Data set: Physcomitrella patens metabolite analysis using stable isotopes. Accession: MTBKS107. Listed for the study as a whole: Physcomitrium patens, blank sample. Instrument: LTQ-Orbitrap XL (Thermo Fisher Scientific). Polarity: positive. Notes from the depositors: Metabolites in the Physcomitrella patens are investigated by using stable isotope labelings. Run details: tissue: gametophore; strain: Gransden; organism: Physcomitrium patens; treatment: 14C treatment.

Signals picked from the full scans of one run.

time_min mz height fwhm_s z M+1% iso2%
48.90 372.101 7.2e4 487 - - -
48.90 725.466 4.6e4 15 - - -
48.90 693.439 4.1e4 13 - - -
48.90 694.443 3.8e4 10 - - -
48.90 531.387 3.8e4 13 1 50 -
48.90 529.380 3.7e4 13 - - -
48.90 692.436 3.4e4 13 - - -
48.90 695.446 3.1e4 13 1 60 -
48.90 724.463 3.0e4 10 - - -
48.94 663.499 1.1e5 31 1 42 10
48.94 825.552 5.7e4 41 1 50 -
48.94 908.652 2.9e4 15 1 45 -
48.94 940.551 2.9e4 25 1 93 -
48.99 1009.587 1.1e5 38 1 69 21
48.99 841.533 5.0e4 15 - - -
48.99 1032.662 3.9e4 33 1 60 23
48.99 943.562 3.8e4 28 1 86 88
48.99 111.626 3.6e4 36 - - -
48.99 942.559 3.5e4 23 - - -
49.03 686.431 6.5e4 18 - - -
49.03 687.434 6.2e4 18 - - -
49.03 685.427 5.5e4 18 - - -
49.03 688.437 5.4e4 18 - - -
49.03 684.424 5.1e4 15 - - -
49.03 842.537 5.1e4 15 1 81 69
49.03 840.530 4.8e4 15 - - -
49.03 689.441 3.9e4 18 - - -
49.03 839.527 3.6e4 18 - - -
49.07 690.444 3.3e4 15 1 64 -
49.11 495.427 1.2e5 13 1 30 -
49.11 556.442 7.9e4 28 1 33 -
49.11 540.485 3.8e4 13 1 26 -
49.15 662.439 8.0e4 18 - - -
49.15 664.446 7.4e4 18 - - -
49.15 665.449 5.6e4 18 1 59 46
49.15 660.432 4.1e4 18 - - -
49.15 864.626 3.7e4 15 1 61 -
49.20 433.379 1.9e5 13 1 26 -
49.20 663.442 7.4e4 18 - - -
49.20 661.436 6.2e4 18 - - -
49.24 496.448 9.5e4 13 1 34 -
49.28 738.516 1.2e5 31 1 41 9
49.36 820.600 6.5e4 15 1 46 -
49.41 762.492 2.1e5 46 1 42 10
49.45 960.574 3.3e4 36 1 27 -
49.45 172.133 3.2e4 13 - - -
49.50 226.159 1.5e5 13 1 14 -
49.50 375.322 8.5e4 13 1 22 -
49.50 613.483 3.0e4 41 - - -
49.54 760.557 3.3e4 98 - - -
49.58 776.573 1.0e5 15 1 42 -
49.62 959.571 4.7e4 39 - - -
49.71 804.568 3.4e4 13 1 56 -
49.75 727.474 5.6e4 23 - - -
49.80 728.477 6.8e4 21 - - -
49.80 729.481 6.5e4 21 - - -
49.84 732.547 1.7e5 13 1 36 -
49.84 730.484 5.7e4 23 - - -
49.84 860.588 4.8e4 41 1 49 13
49.84 731.487 4.6e4 21 1 72 48
49.84 726.471 4.5e4 18 - - -
50.06 688.520 2.0e5 13 1 34 8
50.06 660.541 3.8e4 34 1 37 -
50.10 409.274 7.6e4 15 - - -
50.10 410.277 6.9e4 15 - - -
50.10 172.133 6.6e4 13 - - -
50.10 412.284 6.2e4 15 - - -
50.10 411.280 6.1e4 18 - - -
50.10 375.322 5.2e4 15 - - -
50.10 413.287 3.6e4 15 - - -
50.14 403.233 9.3e4 13 1 21 -
50.14 631.191 5.6e4 282 - - -
50.14 448.291 4.7e4 13 1 21 -
50.14 603.423 3.9e4 18 - - -
50.14 602.419 3.4e4 26 - - -
50.14 621.434 3.3e4 36 - - -
50.14 604.426 3.0e4 30 1 62 -
50.19 620.430 3.6e4 36 - - -
50.19 619.427 3.6e4 41 - - -
50.23 716.516 6.0e4 13 1 27 -
50.23 760.451 5.2e4 28 - - -
50.23 756.438 4.6e4 25 - - -
50.27 644.495 2.4e5 13 1 31 -
50.27 758.445 5.8e4 28 - - -
50.32 618.424 4.5e4 46 - - -
50.40 520.270 2.4e5 12 1 32 -
50.40 576.296 5.4e4 12 1 35 -
50.40 904.600 4.5e4 51 1 62 -
50.40 369.170 3.8e4 12 - - -
50.40 573.297 3.6e4 10 - - -
50.40 788.507 3.6e4 41 1 41 -
50.40 559.281 3.2e4 12 - - -
50.44 617.421 7.4e4 43 - - -
50.44 759.448 6.4e4 28 - - -
50.44 328.285 4.2e4 66 - - -
50.48 599.410 2.3e5 33 - - -
50.48 651.443 1.7e5 30 - - -
50.48 653.450 1.6e5 32 - - -
50.48 718.452 1.6e5 15 - - -
50.48 719.456 1.6e5 15 - - -
50.48 750.480 1.5e5 15 - - -
50.48 717.449 1.4e5 12 - - -
50.48 720.459 1.4e5 15 - - -
50.48 556.400 1.2e5 15 - - -
50.48 721.463 1.1e5 15 1 60 39
50.48 555.396 1.1e5 15 - - -
50.48 716.446 1.1e5 15 - - -
50.48 557.403 9.3e4 15 - - -
50.48 554.393 8.8e4 15 - - -
50.48 558.407 7.4e4 15 - - -
50.48 553.390 7.0e4 15 - - -
50.48 757.442 6.3e4 15 - - -
50.48 782.524 5.8e4 15 - - -
50.48 715.442 5.8e4 15 - - -
50.48 781.521 5.2e4 15 - - -
50.48 783.528 4.7e4 10 1 68 60
50.48 780.518 4.6e4 15 - - -
50.48 559.410 4.6e4 15 - - -
50.48 761.455 3.9e4 28 - - -
50.48 628.500 3.5e4 12 - - -
50.48 779.514 3.5e4 15 - - -
50.48 560.413 3.2e4 12 1 54 -
50.52 655.457 9.6e4 30 1 59 35
50.52 672.490 5.5e4 12 - - -
50.56 652.447 1.9e5 30 - - -
50.56 654.453 1.3e5 30 - - -
50.56 650.440 1.0e5 32 - - -
50.56 274.159 9.9e4 12 1 22 -
50.60 672.541 4.6e4 116 - - -
50.60 703.474 4.4e4 18 - - -
50.60 704.478 3.8e4 20 - - -
50.60 705.481 3.4e4 22 - - -
50.60 702.471 3.3e4 15 - - -
50.60 715.474 3.1e4 20 - - -
50.65 484.400 4.9e4 259 1 30 -
50.69 985.587 2.1e5 55 1 60 22
50.69 1001.561 5.0e4 47 1 63 20
50.73 1008.663 1.5e5 45 1 61 19
50.73 108.959 1.5e5 45 - - -
50.73 109.071 8.5e4 45 - - -
50.73 584.474 4.4e4 12 1 33 -
50.73 700.573 4.4e4 111 - - -
50.73 994.648 3.5e4 50 1 69 -
50.81 335.258 1.7e5 30 1 23 -
50.81 783.542 5.6e4 32 1 54 -
50.81 628.464 4.9e4 15 1 28 -
50.81 615.488 3.3e4 57 - - -
50.81 432.296 3.1e4 22 1 25 -
50.85 801.552 2.2e5 35 1 54 17
50.85 730.493 1.8e5 12 - - -
50.85 729.490 1.7e5 15 - - -
50.85 731.497 1.6e5 10 1 65 41
50.85 728.487 1.3e5 15 - - -
50.85 727.483 9.3e4 12 - - -
50.85 963.605 8.8e4 35 1 61 21
50.85 695.456 7.8e4 12 - - -
50.85 531.397 7.3e4 10 - - -
50.85 694.453 7.2e4 15 - - -
50.85 696.460 7.0e4 10 - - -
50.85 532.400 6.9e4 12 - - -
50.85 693.449 6.6e4 12 - - -
50.85 533.403 6.3e4 10 - - -
50.85 530.393 5.7e4 12 - - -
50.85 697.463 5.3e4 12 1 59 44
50.85 593.158 5.1e4 329 - - -
50.85 692.446 4.1e4 12 - - -
50.85 534.407 4.0e4 15 - - -
50.85 758.525 3.9e4 15 1 66 71
50.85 726.479 3.5e4 12 - - -
50.85 621.488 3.4e4 30 1 35 -
50.85 757.522 3.3e4 12 - - -
50.85 535.410 3.2e4 10 - - -
50.85 529.390 3.1e4 12 - - -
50.90 1033.659 5.3e4 35 1 54 19
50.90 540.448 4.6e4 15 1 26 -
50.90 495.390 3.0e4 15 - - -
50.98 747.505 1.3e5 25 1 46 11
50.98 778.547 7.6e4 27 1 50 12
50.98 817.559 6.0e4 25 1 52 15
50.98 831.574 3.2e4 22 1 54 -
51.06 769.487 1.6e5 27 1 54 10
51.10 496.421 9.1e4 15 1 29 -
51.10 584.437 6.4e4 10 - - -
51.10 785.460 5.8e4 22 1 44 -
51.10 746.562 4.2e4 42 1 46 -
51.14 451.363 4.4e4 15 - - -
51.14 614.599 4.1e4 71 1 45 -
51.14 509.266 3.3e4 45 2 58 -
51.18 531.396 5.3e4 13 - - -
51.18 726.478 4.8e4 13 - - -
51.18 658.223 3.3e4 583 - - -
51.18 517.393 3.1e4 217 - - -
51.23 730.492 1.3e5 13 - - -
51.23 729.489 1.3e5 13 - - -
51.23 728.486 1.3e5 13 - - -
51.23 731.495 1.0e5 13 - - -
51.23 421.379 8.8e4 13 - - -
51.23 727.482 8.5e4 13 - - -
51.23 732.499 8.1e4 13 - - -
51.23 733.502 6.3e4 13 1 56 33
